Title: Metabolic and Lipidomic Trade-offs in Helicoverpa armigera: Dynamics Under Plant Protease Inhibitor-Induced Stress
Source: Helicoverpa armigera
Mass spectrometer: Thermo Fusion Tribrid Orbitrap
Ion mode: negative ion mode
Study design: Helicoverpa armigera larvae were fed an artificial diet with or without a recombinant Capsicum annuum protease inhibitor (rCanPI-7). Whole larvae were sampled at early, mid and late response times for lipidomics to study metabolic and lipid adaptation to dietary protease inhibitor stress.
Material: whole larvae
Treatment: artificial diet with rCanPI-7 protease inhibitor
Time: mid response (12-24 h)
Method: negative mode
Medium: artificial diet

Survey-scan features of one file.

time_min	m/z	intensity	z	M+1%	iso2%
8.50	659.526	1.4e4	1	59	-
8.50	409.193	1.3e4	-	-	-
8.50	599.362	1.3e4	-	-	-
8.50	875.510	1.3e4	-	-	-
8.50	487.227	1.2e4	-	-	-
8.50	257.052	1.0e4	-	-	-
8.50	667.480	9.6e3	-	-	-
8.53	399.184	5.5e4	-	-	-
8.53	468.897	4.7e4	-	-	-
8.53	645.485	2.7e4	1	51	-
8.53	461.144	2.4e4	-	-	-
8.53	864.598	2.1e4	1	50	-
8.53	470.198	2.0e4	-	-	-
8.53	777.418	2.0e4	-	-	-
8.53	486.818	1.7e4	-	-	-
8.53	455.146	1.6e4	-	-	-
8.53	555.214	1.3e4	-	-	-
8.53	460.145	1.2e4	-	-	-
8.53	329.153	1.1e4	-	-	-
8.53	351.252	1.1e4	-	-	-
8.53	659.466	1.0e4	-	-	-
8.53	1083.470	1.0e4	-	-	-
8.53	723.554	9.6e3	-	-	-
8.53	457.144	9.5e3	-	-	-
8.53	511.885	9.4e3	-	-	-
8.55	238.932	4.1e4	-	-	-
8.55	747.515	3.3e4	1	47	-
8.55	265.148	2.5e4	-	-	-
8.55	564.404	2.2e4	-	-	-
8.55	815.503	1.9e4	-	-	-
8.55	390.901	1.4e4	-	-	-
8.55	883.490	1.3e4	-	-	-
8.55	1015.483	1.3e4	-	-	-
8.55	522.915	1.3e4	-	-	-
8.55	553.321	1.3e4	-	-	-
8.55	708.470	1.1e4	-	-	-
8.55	681.451	1.1e4	-	-	-
8.55	322.904	9.6e3	-	-	-
8.58	536.884	4.2e4	-	-	-
8.58	926.525	3.0e4	-	-	-
8.58	947.496	2.2e4	1	34	-
8.58	447.348	1.9e4	-	-	-
8.58	829.488	1.8e4	-	-	-
8.58	332.922	1.6e4	-	-	-
8.58	322.914	1.3e4	-	-	-
8.58	834.551	1.2e4	-	-	-
8.58	691.480	1.1e4	-	-	-
8.58	328.168	1.1e4	-	-	-
8.61	773.531	6.8e4	1	59	-
8.61	1000.616	4.8e4	-	-	-
8.61	879.504	3.7e4	1	59	-
8.61	1055.614	3.1e4	1	62	-
8.61	1039.629	2.5e4	1	73	-
8.61	977.492	2.1e4	1	53	-
8.61	1199.871	1.7e4	-	-	-
8.61	409.205	1.3e4	-	-	-
8.61	1045.480	1.0e4	-	-	-
8.64	1097.580	4.8e4	1	74	23
8.64	909.506	2.8e4	1	54	-
8.64	983.587	2.4e4	1	69	-
8.64	309.280	2.0e4	-	-	-
8.64	842.522	1.7e4	-	-	-
8.64	1019.564	1.7e4	1	55	-
8.64	439.888	1.7e4	-	-	-
8.64	729.492	1.4e4	-	-	-
8.64	1002.622	1.2e4	-	-	-
8.64	886.543	9.8e3	-	-	-
8.67	1075.582	6.0e4	1	70	26
8.67	730.504	3.9e4	1	45	-
8.67	816.540	3.5e4	1	58	-
8.67	701.473	2.5e4	1	40	-
8.67	1043.512	1.8e4	1	65	-
8.67	506.243	1.3e4	-	-	-
8.67	769.460	1.2e4	-	-	-
8.70	860.567	3.1e4	1	54	-
8.70	1127.453	1.1e4	-	-	-
8.70	764.503	9.7e3	-	-	-
8.70	837.448	9.7e3	-	-	-
8.73	991.478	2.0e4	1	41	-
8.76	818.556	5.1e4	1	57	-
8.76	728.488	3.7e4	-	-	-
8.76	912.559	2.4e4	1	32	-
8.76	727.488	2.0e4	-	-	-
8.76	980.546	1.7e4	1	50	-
8.76	1059.466	1.2e4	-	-	-
8.79	756.520	8.2e4	1	47	12
8.79	809.489	3.9e4	1	49	16
8.79	691.504	3.4e4	1	39	-
8.79	607.422	2.9e4	1	42	-
8.79	910.543	2.8e4	1	47	-
8.79	763.499	2.3e4	-	-	-
8.79	978.531	2.2e4	1	50	-
8.79	581.352	1.8e4	-	-	-
8.79	927.528	1.2e4	-	-	-
8.79	597.393	1.2e4	-	-	-
8.79	555.357	1.1e4	-	-	-
8.79	804.483	1.1e4	-	-	-
8.79	951.477	9.8e3	-	-	-
8.82	623.324	3.3e4	1	45	-
8.82	691.404	1.4e4	-	-	-
8.82	796.477	9.5e3	-	-	-
8.85	693.495	6.9e4	1	46	-
8.85	792.860	3.5e4	-	-	-
8.85	521.914	3.1e4	-	-	-
8.85	613.388	2.6e4	1	42	37
8.85	619.422	2.3e4	1	38	-
8.85	751.488	2.1e4	1	57	-
8.85	807.473	1.8e4	1	63	-
8.85	713.293	1.2e4	-	-	-
8.85	710.485	1.2e4	-	-	-
8.85	819.476	1.1e4	-	-	-
8.88	565.448	7.1e4	1	36	-
8.88	539.341	4.6e4	1	38	-
8.88	841.518	3.5e4	-	-	-
8.88	736.520	2.1e4	-	-	-
8.88	831.488	1.3e4	-	-	-
8.88	850.465	1.0e4	-	-	-
8.91	738.508	8.7e4	1	52	11
8.91	707.399	8.4e4	1	47	11
8.91	782.477	6.1e4	1	50	14
8.91	656.402	3.8e4	1	35	-
8.91	775.386	1.7e4	-	-	-
8.91	633.436	1.2e4	-	-	-
8.91	1149.689	1.1e4	1	85	-
8.94	780.483	2.2e4	1	44	-
8.94	794.498	1.2e4	-	-	-
8.97	957.466	6.8e4	1	49	17
8.97	635.451	6.6e4	-	-	-
8.97	1025.454	5.9e4	1	46	17
8.97	1151.704	5.0e4	1	79	31
8.97	1093.441	3.5e4	1	66	-
8.97	721.493	3.3e4	1	47	35
8.97	1161.428	3.2e4	1	55	-
8.97	811.463	2.8e4	-	-	-
8.97	743.475	2.8e4	1	57	-
8.97	879.450	2.1e4	1	53	31
8.97	762.535	2.0e4	1	42	-
8.97	770.496	1.7e4	-	-	-
8.97	1015.425	1.6e4	1	64	-
8.97	947.437	1.6e4	-	-	-
8.97	1083.413	1.3e4	-	-	-
9.00	767.487	7.5e4	1	52	12
9.00	569.479	4.4e4	1	44	-
9.00	495.406	2.0e4	-	-	-
9.00	505.332	1.6e4	-	-	-
9.00	704.442	1.4e4	-	-	-
9.00	907.401	1.1e4	-	-	-
9.03	733.514	2.6e4	1	48	-
9.03	776.545	1.9e4	-	-	-
9.03	786.844	1.1e4	-	-	-
9.06	729.454	7.2e4	1	43	-
9.06	758.477	3.4e4	1	53	-
9.06	796.514	3.3e4	1	51	-
9.06	341.306	3.1e4	-	-	-
9.06	629.455	3.1e4	1	56	30
9.06	681.543	2.7e4	-	-	-
9.06	1181.715	2.7e4	1	80	-
9.06	771.426	2.6e4	1	44	-
9.06	636.455	2.5e4	-	-	-
9.06	933.416	2.5e4	1	61	-
9.06	395.244	2.2e4	-	-	-
9.06	864.597	1.8e4	-	-	-
9.06	839.413	1.7e4	-	-	-
9.06	1069.391	1.7e4	-	-	-
9.06	651.437	1.6e4	-	-	-
9.06	1001.403	1.6e4	1	54	-
9.06	742.556	1.4e4	-	-	-
9.06	787.413	1.2e4	-	-	-
9.06	517.390	1.2e4	-	-	-
9.06	948.441	1.1e4	-	-	-
9.06	597.500	1.1e4	-	-	-
9.06	764.487	9.7e3	-	-	-
9.09	797.442	4.5e4	1	43	-
9.09	846.530	3.8e4	1	52	-
9.09	500.853	2.5e4	-	-	-
9.09	778.503	1.5e4	-	-	-
9.09	593.451	9.4e3	-	-	-
9.12	703.438	3.8e4	-	-	-
9.12	609.485	3.0e4	1	37	-
9.15	654.423	8.6e4	1	41	10
9.15	646.857	6.2e4	-	-	-
9.15	714.844	4.4e4	-	-	-
9.15	865.429	3.6e4	1	40	-
9.15	782.832	3.0e4	-	-	-
9.15	751.410	2.1e4	1	52	-
9.15	773.407	1.9e4	-	-	-
9.15	719.339	1.8e4	-	-	-
9.15	704.815	1.8e4	-	-	-
9.15	535.437	1.4e4	-	-	-
9.15	716.841	1.3e4	-	-	-
9.15	676.443	1.2e4	-	-	-
9.15	719.426	1.2e4	-	-	-
9.15	461.364	1.1e4	-	-	-
9.15	725.876	9.8e3	-	-	-
9.15	673.876	9.4e3	-	-	-
9.18	523.437	8.7e4	1	29	-
9.18	595.485	7.1e4	1	12	-
9.18	802.465	5.7e4	1	46	-
9.18	605.888	1.6e4	-	-	-
9.18	791.531	1.5e4	-	-	-
